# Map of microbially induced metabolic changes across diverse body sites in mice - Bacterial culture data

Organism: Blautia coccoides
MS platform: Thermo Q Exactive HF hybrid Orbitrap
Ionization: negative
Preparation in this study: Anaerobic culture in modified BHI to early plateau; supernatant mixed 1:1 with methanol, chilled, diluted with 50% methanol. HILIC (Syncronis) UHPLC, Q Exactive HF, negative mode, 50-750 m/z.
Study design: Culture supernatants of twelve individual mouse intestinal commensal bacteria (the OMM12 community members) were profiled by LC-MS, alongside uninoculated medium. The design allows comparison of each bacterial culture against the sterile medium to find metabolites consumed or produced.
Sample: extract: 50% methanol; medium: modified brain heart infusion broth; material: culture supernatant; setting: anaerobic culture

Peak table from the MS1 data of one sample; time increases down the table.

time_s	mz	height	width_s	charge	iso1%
391	433.043	3.8e4	4	-	-
391	418.879	3.4e4	21	-	-
391	614.824	3.3e4	24	-	-
391	112.978	2.6e4	7	-	-
391	368.178	2.5e4	9	-	-
391	112.665	1.6e4	9	-	-
391	569.018	1.4e4	4	-	-
391	113.307	1.4e4	11	-	-
391	624.034	1.2e4	23	-	-
391	313.043	1.2e4	5	-	-
392	123.911	3.7e4	6	-	-
392	636.817	3.3e4	16	-	-
392	488.059	2.8e4	24	-	-
392	625.333	2.6e4	9	1	34
392	602.052	1.7e4	23	-	-
392	282.905	1.6e4	11	-	-
392	494.824	1.5e4	9	-	-
392	319.051	1.5e4	5	-	-
392	630.798	1.4e4	13	-	-
392	391.207	1.2e4	12	-	-
393	113.009	6.7e4	3	-	-
393	112.975	2.8e4	8	-	-
393	553.859	1.8e4	21	-	-
393	180.927	1.5e4	8	-	-
393	410.863	1.1e5	28	1	7
393	466.077	5.9e4	27	-	-
393	546.837	3.7e4	26	-	-
393	112.993	3.1e4	8	-	-
393	112.977	2.8e4	5	-	-
393	364.868	2.1e4	13	-	-
393	190.842	1.2e4	13	-	-
394	112.975	3.6e4	3	-	-
394	355.161	2.9e4	5	1	19
394	112.995	2.4e4	4	-	-
394	249.033	1.5e4	4	-	-
394	165.902	1.3e4	12	-	-
394	102.948	1.0e5	14	-	-
394	113.011	2.7e4	3	-	-
394	146.908	1.3e4	4	-	-
394	68.014	1.3e4	7	-	-
394	181.018	1.2e4	5	-	-
396	130.957	1.0e5	30	-	-
396	123.911	3.8e4	3	-	-
396	500.842	3.6e4	13	-	-
396	350.892	3.5e4	13	-	-
396	129.962	2.9e4	30	-	-
396	268.177	2.8e4	6	-	-
396	256.093	2.7e4	5	-	-
396	432.855	2.6e4	12	-	-
396	704.804	2.4e4	18	-	-
396	426.836	1.6e4	9	-	-
396	195.113	1.4e4	5	-	-
396	417.885	1.3e4	13	-	-
396	349.098	1.2e4	4	-	-
396	113.307	1.2e4	4	-	-
396	280.907	1.0e5	27	-	-
396	213.123	7.5e4	7	1	10
396	478.850	4.9e4	26	-	-
396	331.107	4.3e4	17	1	17
396	420.072	3.4e4	26	-	-
396	281.110	2.9e4	4	-	-
396	352.085	2.7e4	30	-	-
396	534.065	2.7e4	25	-	-
396	482.051	2.4e4	8	-	-
396	112.960	2.3e4	5	-	-
396	397.244	2.3e4	21	-	-
396	550.039	1.6e4	9	-	-
396	465.231	1.2e4	3	-	-
396	98.906	1.2e4	11	-	-
396	389.145	1.2e4	3	-	-
396	562.811	1.2e4	8	-	-
396	243.170	1.1e4	4	-	-
397	112.977	2.8e4	4	-	-
397	414.064	2.4e4	12	-	-
398	458.866	1.1e5	2	-	-
398	526.853	7.6e4	2	-	-
398	510.879	7.0e4	2	-	-
398	376.902	6.5e4	2	-	-
398	324.888	5.8e4	3	-	-
398	384.860	4.6e4	2	-	-
398	316.873	4.2e4	3	-	-
398	406.853	4.1e4	2	-	-
398	226.801	4.1e4	9	-	-
398	392.876	3.6e4	2	-	-
398	444.889	3.6e4	2	-	-
398	460.863	3.5e4	2	-	-
398	256.901	3.1e4	3	-	-
398	226.799	2.3e4	14	-	-
398	228.798	1.6e4	4	-	-
398	312.863	9.3e4	2	-	-
398	136.909	9.1e4	19	-	-
398	354.847	7.7e4	2	-	-
398	364.876	7.5e4	2	-	-
398	356.844	6.1e4	2	-	-
398	182.896	5.8e4	20	-	-
398	314.860	5.7e4	2	-	-
398	366.873	4.1e4	2	-	-
398	372.818	3.6e4	2	-	-
398	424.832	3.4e4	2	-	-
398	422.834	3.0e4	2	-	-
398	138.906	2.4e4	18	-	-
399	125.873	9.1e4	8	-	-
399	292.805	7.2e4	14	-	-
399	120.927	6.8e4	17	-	-
399	221.841	6.0e4	4	-	-
399	261.123	4.7e4	5	-	-
399	127.870	4.6e4	8	-	-
399	102.976	2.7e4	4	-	-
399	213.888	1.7e4	4	-	-
399	104.961	1.5e4	3	-	-
399	203.843	1.3e4	3	-	-
399	179.840	1.1e5	5	-	-
399	181.837	9.3e4	5	-	-
399	219.844	9.0e4	4	-	-
399	253.826	6.7e4	4	-	-
399	234.847	4.8e4	15	-	-
399	160.804	4.0e4	2	-	-
399	258.817	3.7e4	5	-	-
399	162.800	3.7e4	2	-	-
399	265.850	3.2e4	4	-	-
399	261.812	3.2e4	4	-	-
399	355.161	3.0e4	6	-	-
399	163.846	2.6e4	8	-	-
399	498.636	2.4e4	10	-	-
399	286.139	2.2e4	12	-	-
399	497.675	2.2e4	3	-	-
399	164.874	1.8e4	9	-	-
399	422.655	1.8e4	5	-	-
399	608.510	1.8e4	7	-	-
399	211.873	1.7e4	6	-	-
399	120.928	1.7e4	17	-	-
399	550.552	1.5e4	5	-	-
399	511.651	1.2e4	2	-	-
399	376.677	1.1e4	5	-	-
399	358.150	1.1e4	6	-	-
400	442.675	1.1e5	8	-	-
400	518.604	1.0e5	10	-	-
400	358.706	7.8e4	7	-	-
400	170.854	7.7e4	8	-	-
400	476.620	7.2e4	7	-	-
400	398.693	6.8e4	8	-	-
400	160.879	6.2e4	10	-	-
400	592.537	5.4e4	8	-	-
400	435.991	4.8e4	12	-	-
400	203.798	4.6e4	6	-	-
400	456.652	4.3e4	8	-	-
400	532.581	3.8e4	8	-	-
400	464.640	3.4e4	7	-	-
400	390.708	3.4e4	8	-	-
400	391.137	2.9e4	5	-	-
400	304.741	2.8e4	7	-	-
400	472.625	2.5e4	9	-	-
400	650.495	2.5e4	7	-	-
400	434.635	2.3e4	5	-	-
400	495.678	2.0e4	3	-	-
400	223.899	1.7e4	10	-	-
400	455.690	1.6e4	4	-	-
400	618.547	1.6e4	8	-	-
400	213.870	1.4e4	6	-	-
400	494.716	1.3e4	4	-	-
400	606.513	1.2e4	5	-	-
400	338.710	1.2e4	4	-	-
400	489.761	1.1e4	2	-	-
401	406.681	3.1e4	8	-	-
401	506.624	2.5e4	10	-	-
401	316.721	1.8e4	8	-	-
401	336.713	1.7e4	7	-	-
401	432.764	1.5e4	4	-	-
401	499.672	1.2e4	4	-	-
401	374.680	1.2e4	7	-	-
401	509.923	1.1e4	6	-	-
401	302.744	9.6e4	7	-	-
401	346.726	9.6e4	8	-	-
401	298.750	9.1e4	8	-	-
401	502.630	8.0e4	10	-	-
401	416.664	6.5e4	8	-	-
401	534.578	6.0e4	8	-	-
401	478.617	5.8e4	7	-	-
401	112.897	5.6e4	8	-	-
401	420.658	4.2e4	8	-	-
401	242.789	4.0e4	8	-	-
401	562.586	3.4e4	10	-	-
401	495.947	3.1e4	10	-	-
401	182.834	2.7e4	8	-	-
401	596.531	2.6e4	8	-	-
401	480.614	2.2e4	6	-	-
401	218.800	2.0e4	7	-	-
401	524.595	1.9e4	8	-	-
401	490.596	1.9e4	5	-	-
401	610.507	1.6e4	6	-	-
401	548.555	1.6e4	5	-	-
401	478.147	1.6e4	2	-	-
401	494.590	1.5e4	5	-	-
401	436.632	1.5e4	4	-	-
401	692.479	1.5e4	4	-	-
401	177.859	1.5e4	5	-	-
401	203.889	1.4e4	4	-	-
401	569.879	1.4e4	3	-	-
401	222.794	1.4e4	4	-	-
401	508.693	1.3e4	3	-	-
402	388.710	9.1e4	9	-	-
402	404.684	8.2e4	8	-	-
402	520.601	8.1e4	10	-	-
402	214.835	8.0e4	10	-	-
402	516.607	7.8e4	10	-	-
402	382.719	7.3e4	8	-	-
402	418.661	6.6e4	7	-	-
402	360.703	6.6e4	8	-	-
402	446.669	6.2e4	10	-	-
402	474.622	5.7e4	7	-	-
402	560.589	5.3e4	8	-	-
402	116.928	5.1e4	62	-	-
402	274.791	5.1e4	9	-	-
402	574.565	4.8e4	9	-	-
402	437.988	4.1e4	12	-	-
402	440.678	3.9e4	9	-	-
402	136.861	3.9e4	9	-	-
402	362.700	3.5e4	7	-	-
402	536.575	3.4e4	7	-	-
402	332.749	3.4e4	8	-	-
402	558.591	3.1e4	9	-	-
402	522.598	3.1e4	9	-	-
402	414.667	3.1e4	8	-	-
402	197.756	2.9e4	5	-	-
402	634.521	2.8e4	8	-	-
402	348.723	2.7e4	7	-	-
402	514.610	2.7e4	7	-	-
402	448.666	2.5e4	8	-	-
402	636.518	2.5e4	9	-	-
402	538.572	2.3e4	7	-	-
402	492.593	2.2e4	5	-	-
402	493.950	2.1e4	8	-	-
402	552.549	1.9e4	5	-	-
402	513.649	1.8e4	4	-	-
402	638.515	1.8e4	5	-	-
402	652.492	1.6e4	7	-	-
402	654.489	1.6e4	5	-	-
402	432.638	1.6e4	7	-	-
402	159.844	1.4e4	10	-	-
402	511.920	1.4e4	7	-	-
402	611.863	1.3e4	5	-	-
402	540.569	1.1e4	5	-	-
402	378.033	1.0e5	11	1	12
402	80.975	8.7e4	10	-	-
402	462.643	7.9e4	8	-	-
402	576.563	7.4e4	8	-	-
402	578.560	6.4e4	8	-	-
402	209.833	6.1e4	8	-	-
402	504.627	5.8e4	10	-	-
402	156.877	4.9e4	10	-	-
402	594.534	4.0e4	9	-	-
402	356.709	4.0e4	9	-	-
402	590.539	2.6e4	8	-	-
402	184.831	2.5e4	7	-	-
402	322.935	2.5e4	3	-	-
402	138.859	2.2e4	8	-	-
402	290.765	2.1e4	8	-	-
402	564.583	2.1e4	8	-	-
402	164.796	2.0e4	7	-	-
402	324.932	1.9e4	6	-	-
402	180.859	1.8e4	7	-	-
402	439.985	1.8e4	8	-	-
402	244.786	1.6e4	7	-	-
402	694.476	1.5e4	5	-	-
402	453.962	1.5e4	8	-	-
402	451.965	1.3e4	8	-	-
402	168.858	1.3e4	6	-	-
402	620.544	1.3e4	7	-	-
403	580.557	4.1e4	8	-	-
403	350.764	3.6e4	12	-	-
403	410.719	2.9e4	10	-	-
403	240.792	2.9e4	7	-	-
403	452.704	2.8e4	9	-	-
403	230.809	2.5e4	9	-	-
403	220.797	2.2e4	9	-	-
403	572.568	2.1e4	7	-	-
403	408.722	2.0e4	10	-	-
403	530.584	1.8e4	7	-	-
403	497.944	1.7e4	10	-	-
403	170.855	1.3e4	8	-	-
403	382.027	1.1e4	8	-	-
403	712.448	1.1e4	5	-	-
404	222.867	6.9e4	15	-	-
404	500.633	6.2e4	10	-	-
404	82.972	4.4e4	8	-	-
404	221.902	3.9e4	11	-	-
404	394.745	3.7e4	10	-	-
404	224.026	3.5e4	5	-	-
404	215.867	3.4e4	5	-	-
404	200.047	2.9e4	4	-	-
404	336.168	2.8e4	10	-	-
404	324.911	2.5e4	3	-	-
404	468.677	2.4e4	5	-	-
404	392.748	2.1e4	9	-	-
404	321.074	1.7e4	13	-	-
404	92.922	1.6e4	7	-	-
404	328.113	1.5e4	4	-	-
404	398.739	1.5e4	9	-	-
404	177.912	1.4e4	10	-	-
404	238.841	1.4e4	15	-	-
404	279.987	1.4e4	4	-	-
404	555.902	1.2e4	8	-	-
404	94.932	1.2e4	4	-	-
404	508.621	1.1e4	7	-	-
404	222.029	1.0e5	5	-	-
404	289.943	6.8e4	5	-	-
404	338.784	5.9e4	13	-	-
404	352.761	5.2e4	14	-	-
404	291.940	4.9e4	5	-	-
404	300.045	4.2e4	7	-	-
404	354.758	3.4e4	13	-	-
404	429.197	3.2e4	4	-	-
404	299.972	3.1e4	5	-	-
404	290.016	2.5e4	5	-	-
404	326.909	2.3e4	4	-	-
404	521.184	2.3e4	4	-	-
404	310.000	1.9e4	6	-	-
404	92.934	1.9e4	9	-	-
404	340.781	1.8e4	10	-	-
404	455.860	1.5e4	3	-	-
404	457.857	1.4e4	3	-	-
404	206.039	1.3e4	4	-	-
404	301.969	1.2e4	3	-	-
404	94.931	1.2e4	11	-	-
404	275.087	1.2e4	4	-	-
404	466.680	1.2e4	8	-	-
404	257.113	1.1e4	4	-	-
405	336.787	8.6e4	10	-	-
405	296.064	2.9e4	5	-	-
405	94.907	2.8e4	5	-	-
405	412.716	2.5e4	12	-	-
405	217.864	2.1e4	7	-	-
405	356.755	1.5e4	6	-	-
405	553.905	1.5e4	10	-	-
405	456.698	1.3e4	9	-	-
405	450.706	1.3e4	6	-	-
405	257.149	1.2e4	5	-	-
405	117.019	2.9e4	9	-	-
405	147.044	2.0e4	7	-	-
405	241.118	1.4e4	16	-	-
405	556.594	1.2e4	7	-	-
406	112.963	4.3e4	10	-	-
406	183.847	3.2e4	5	-	-
406	185.844	3.0e4	5	-	-
406	248.032	2.3e4	6	-	-
406	326.207	1.4e4	13	-	-
406	222.100	1.4e4	2	-	-
406	358.004	1.2e4	6	-	-
406	347.975	1.1e4	6	-	-
407	279.108	1.0e5	5	1	17
407	300.119	6.9e4	4	-	-
407	454.701	3.1e4	9	-	-
407	396.742	3.0e4	13	-	-
407	489.270	2.8e4	7	-	-
407	84.009	2.7e4	12	-	-
407	204.042	2.6e4	7	-	-
407	470.674	2.4e4	10	-	-
407	336.095	2.3e4	4	-	-
407	341.145	2.2e4	4	-	-
407	368.734	1.7e4	11	-	-
407	310.776	1.6e4	12	-	-
407	377.122	1.2e4	2	-	-
407	92.920	1.1e4	10	-	-
407	334.790	5.4e4	11	-	-
407	236.844	5.0e4	14	-	-
407	633.323	1.8e4	9	-	-
407	318.808	1.2e4	9	-	-
408	296.799	4.8e4	14	-	-
408	366.178	4.5e4	5	-	-
408	556.312	2.8e4	13	-	-
408	368.175	2.3e4	4	-	-
408	164.909	1.8e4	15	-	-
408	292.925	1.8e4	3	-	-
408	472.761	1.6e4	7	-	-
408	472.671	1.3e4	12	-	-
408	464.729	1.3e4	8	-	-
408	418.751	1.3e4	8	-	-
408	388.160	1.2e4	5	-	-
409	330.202	9.0e4	6	1	13
409	315.035	8.6e4	6	1	9
409	420.748	1.8e4	11	-	-
409	455.189	1.7e4	4	-	-
409	290.927	1.7e4	3	-	-
409	372.993	1.5e4	4	-	-
409	432.774	1.2e4	10	-	-
409	422.745	1.1e4	6	-	-
409	417.216	9.1e4	6	1	18
409	453.192	5.5e4	4	-	-
409	94.942	4.2e4	5	-	-
409	337.017	4.1e4	5	-	-
409	499.145	2.8e4	5	-	-
409	282.822	2.4e4	15	-	-
409	279.058	2.4e4	8	-	-
409	325.064	2.3e4	9	-	-
409	119.946	2.2e4	16	-	-
409	394.975	1.7e4	5	-	-
409	428.779	1.7e4	8	-	-
409	347.046	1.6e4	10	-	-
409	396.972	1.6e4	4	-	-
409	488.735	1.4e4	6	-	-
